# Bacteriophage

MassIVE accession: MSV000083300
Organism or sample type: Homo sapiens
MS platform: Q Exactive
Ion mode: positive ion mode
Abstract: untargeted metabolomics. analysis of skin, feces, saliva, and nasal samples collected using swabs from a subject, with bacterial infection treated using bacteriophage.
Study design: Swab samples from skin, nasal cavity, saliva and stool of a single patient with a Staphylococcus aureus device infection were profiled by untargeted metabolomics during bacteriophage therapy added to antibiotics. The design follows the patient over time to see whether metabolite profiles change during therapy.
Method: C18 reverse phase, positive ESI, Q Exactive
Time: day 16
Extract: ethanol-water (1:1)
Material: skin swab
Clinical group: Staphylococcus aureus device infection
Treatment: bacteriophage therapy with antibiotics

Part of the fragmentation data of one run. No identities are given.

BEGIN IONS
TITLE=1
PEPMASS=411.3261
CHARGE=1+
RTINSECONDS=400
81.0701 49
95.0856 60
107.0855 56
109.1012 50
119.0857 37
121.1013 83
123.1168 31
133.1011 50
135.1171 41
145.1013 31
147.1168 34
157.1014 31
159.1171 45
201.1637 51
203.1792 30
324.2813 36
393.3556 37
411.3203 100
END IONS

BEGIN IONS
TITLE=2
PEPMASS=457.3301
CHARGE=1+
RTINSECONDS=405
57.0705 7
69.0702 10
81.0702 23
95.0856 18
97.1015 7
107.0856 8
109.1012 17
121.1013 13
123.1170 10
133.1012 6
135.1171 10
159.1172 6
163.1489 9
173.1323 7
177.1638 6
187.1484 6
189.1644 9
457.3285 100
END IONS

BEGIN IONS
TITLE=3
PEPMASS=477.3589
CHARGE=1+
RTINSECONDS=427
57.0705 14
58.0704 6
59.0497 13
71.0860 15
83.8968 5
85.1012 15
91.0544 6
125.9704 6
264.2326 6
358.3858 6
400.7582 7
477.3540 100
END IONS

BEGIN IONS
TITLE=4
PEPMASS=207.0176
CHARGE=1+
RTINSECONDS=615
115.9640 100
116.9718 5
133.9745 42
156.9906 6
165.9909 8
184.0014 14
END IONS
